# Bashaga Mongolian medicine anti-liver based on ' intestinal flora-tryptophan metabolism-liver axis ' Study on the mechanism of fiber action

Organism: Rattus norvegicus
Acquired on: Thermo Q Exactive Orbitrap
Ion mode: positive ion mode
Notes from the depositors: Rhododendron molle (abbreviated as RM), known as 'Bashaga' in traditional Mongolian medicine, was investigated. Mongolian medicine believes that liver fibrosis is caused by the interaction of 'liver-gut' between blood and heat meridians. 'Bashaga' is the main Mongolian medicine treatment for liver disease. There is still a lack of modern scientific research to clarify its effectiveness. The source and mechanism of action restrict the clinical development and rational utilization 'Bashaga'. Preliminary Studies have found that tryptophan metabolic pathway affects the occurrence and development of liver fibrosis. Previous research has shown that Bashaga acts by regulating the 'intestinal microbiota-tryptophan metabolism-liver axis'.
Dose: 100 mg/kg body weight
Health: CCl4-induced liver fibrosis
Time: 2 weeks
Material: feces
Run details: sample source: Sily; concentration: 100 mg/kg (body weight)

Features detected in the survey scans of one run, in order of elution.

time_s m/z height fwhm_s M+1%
708 374.2248 2.2e5 17 -
708 270.3305 1.9e5 15 -
710 421.3673 2.1e6 9 -
710 513.8488 2.1e6 9 -
710 714.5352 2.0e6 6 -
710 396.3469 1.8e6 15 -
710 491.8359 1.8e6 6 -
710 697.4489 1.7e6 9 45
710 692.4931 1.1e6 6 -
710 354.3363 6.7e5 9 -
710 110.5220 4.1e5 21 -
710 381.3509 2.9e5 9 -
710 485.2491 2.4e5 34 -
710 808.0152 2.1e5 15 -
712 960.6818 1.9e6 9 61
712 670.5091 1.3e6 6 -
712 384.3468 1.1e6 15 -
712 965.6369 7.6e5 11 53
712 653.4227 6.7e5 11 -
712 401.3414 2.4e5 24 -
712 543.2909 2.0e5 19 -
712 158.1539 1.8e5 26 -
714 877.5842 2.2e6 6 42
714 921.6108 1.3e6 9 -
714 626.4825 1.3e6 9 -
714 130.1538 7.9e5 28 -
714 419.3513 6.4e5 9 -
714 425.3775 5.9e5 17 -
714 695.4840 5.0e5 15 -
714 440.3259 4.7e5 15 -
714 467.3495 3.3e5 15 -
714 462.2098 1.9e5 50 -
714 200.2143 1.9e5 17 -
714 647.4237 1.6e5 21 -
716 479.3491 2.3e6 11 40
716 413.3410 2.1e6 15 27
716 643.4899 2.0e6 67 -
716 453.3335 2.0e6 26 -
716 452.3620 1.7e6 9 22
716 219.1742 1.3e6 9 -
716 313.2522 1.3e6 9 -
716 591.4592 1.3e6 9 -
716 177.1637 1.1e6 9 -
716 469.3284 1.0e6 6 31
716 391.3355 8.9e5 9 -
716 259.2055 7.5e5 9 -
716 175.1481 6.8e5 11 -
716 587.4101 6.6e5 11 32
716 638.5343 6.0e5 39 -
716 556.5298 3.8e5 17 -
716 578.5103 3.6e5 13 -
716 445.2768 3.2e5 34 -
716 559.5173 3.1e5 11 -
716 382.2431 3.0e5 38 -
716 639.5152 2.9e5 11 -
716 576.4962 2.9e5 9 -
716 455.3136 2.5e5 9 -
716 451.3183 2.2e5 17 -
716 628.4628 1.8e5 13 -
718 411.3076 1.7e6 6 -
718 455.3340 1.6e6 9 -
718 439.3569 9.7e5 9 -
718 429.3366 6.5e5 13 -
718 397.3477 6.3e5 24 -
718 627.4947 4.5e5 62 -
718 283.2629 4.4e5 13 -
718 573.4118 2.4e5 28 -
718 360.8569 2.0e5 41 -
720 483.3439 1.8e6 11 45
720 745.5058 1.7e6 7 42
720 443.3515 1.2e6 9 -
720 457.3307 5.4e5 9 -
720 311.1849 2.0e5 13 -
723 701.4799 2.3e6 9 34
723 645.4114 1.1e6 15 50
723 380.2090 8.5e5 17 -
723 130.1535 5.8e5 17 -
723 462.4628 5.6e5 22 -
723 382.2042 4.6e5 15 -
723 646.5070 4.3e5 43 -
723 627.4593 4.3e5 15 -
723 721.5754 3.4e5 15 -
723 465.1649 2.6e5 32 -
723 673.5008 2.4e5 26 -
723 439.3190 2.0e5 9 -
723 355.2453 2.0e5 38 -
723 310.1646 1.7e5 17 -
725 293.2471 5.2e5 15 -
725 455.3495 4.3e5 21 -
725 429.3185 2.3e5 30 -
725 166.0976 2.0e5 26 -
727 476.3943 1.8e6 9 -
727 441.3727 1.3e6 11 24
727 309.2785 1.1e6 9 -
727 621.5078 2.7e5 32 -
727 570.3355 2.6e5 15 -
727 376.2591 2.5e5 15 -
727 200.2687 2.4e5 30 -
727 447.3462 2.3e5 15 -
727 721.3245 2.3e5 21 -
727 689.3999 2.1e5 56 -
727 452.3187 2.0e5 11 -
727 497.3237 1.9e5 21 -
727 572.3632 1.8e5 22 -
727 130.1751 1.6e5 34 -
729 284.2945 1.9e6 9 -
729 279.2317 1.7e6 11 15
729 432.3683 9.5e5 9 -
729 393.2972 9.4e5 22 23
729 112.5199 5.4e5 11 -
729 281.2474 4.3e5 9 -
729 261.2212 3.0e5 13 -
729 297.2423 2.7e5 6 -
729 441.3345 2.6e5 15 -
729 716.4409 1.6e5 19 -
731 431.3519 1.9e6 15 -
731 499.3395 7.1e5 9 -
731 334.3101 6.7e5 9 -
731 577.4824 6.2e5 11 -
731 439.3574 5.3e5 6 -
731 593.4767 4.3e5 24 -
731 476.4102 3.0e5 22 -
731 358.2951 2.4e5 15 -
733 483.3816 5.3e5 9 -
733 200.1619 2.1e5 26 -
736 501.3552 4.9e5 34 36
736 444.3552 4.2e5 22 -
736 110.5221 4.1e5 17 -
736 365.1982 3.9e5 9 -
736 556.3120 3.1e5 52 -
736 345.2037 1.7e5 22 -
738 411.3619 1.3e6 9 -
738 399.3252 5.3e5 9 -
738 545.3230 5.2e5 13 -
738 381.3512 5.1e5 15 30
738 618.5126 4.1e5 17 -
738 310.3103 3.9e5 9 -
738 595.5287 3.4e5 13 -
738 270.3033 2.3e5 17 -
738 761.5799 1.7e5 24 -
738 218.1387 1.6e5 24 -
740 613.4450 4.4e5 9 -
740 469.3285 3.8e5 17 -
740 443.2953 3.1e5 11 -
742 454.3406 9.8e5 17 -
742 413.3411 8.3e5 15 40
742 432.3585 7.8e5 19 -
742 617.5106 6.4e5 22 -
742 471.3434 4.8e5 11 -
742 625.5014 3.5e5 11 -
742 200.2066 3.5e5 17 -
742 856.3594 3.2e5 13 76
742 573.3170 2.8e5 11 -
742 600.4155 2.6e5 11 -
742 646.5069 2.4e5 22 -
742 779.3654 2.1e5 9 -
742 299.2581 1.8e5 22 -
744 425.3774 1.9e6 11 27
744 256.2633 1.1e6 11 -
744 369.3514 5.9e5 15 -
744 163.9905 3.8e5 32 -
744 609.5052 3.3e5 15 -
744 649.4481 3.1e5 28 -
744 709.5210 3.1e5 15 -
744 658.3999 3.0e5 67 -
744 855.6221 2.7e5 17 -
744 217.1951 2.6e5 17 -
744 675.3182 2.1e5 41 -
744 330.2996 2.0e5 34 -
744 137.0249 1.9e5 17 -
744 854.8713 1.9e5 15 -
744 765.5320 1.8e5 15 -
744 421.7939 1.8e5 30 -
746 409.3461 1.9e6 9 27
746 415.3567 1.8e6 17 -
746 556.5293 9.6e5 17 25
746 578.5110 5.6e5 15 38
746 497.3582 3.8e5 11 47
746 177.1637 3.1e5 13 -
746 582.3348 2.6e5 11 -
746 229.1949 2.6e5 13 -
746 189.1637 2.3e5 15 -
746 469.3648 2.3e5 13 -
746 557.4440 1.9e5 15 -
746 665.5308 1.9e5 13 -
746 514.3220 1.8e5 24 -
746 202.2378 1.6e5 17 -
748 399.3254 1.6e6 9 26
748 433.3657 4.2e5 15 -
748 721.3233 2.5e5 22 -
748 487.3239 1.7e5 19 -
751 425.3412 8.8e5 9 -
751 411.3253 8.5e5 11 -
751 393.3510 6.4e5 13 -
751 108.5179 2.5e5 19 -
751 576.3782 2.0e5 13 -
753 401.3412 1.0e6 17 32
753 130.1540 1.0e6 41 -
753 423.3229 9.7e5 9 -
753 424.3266 4.6e5 9 -
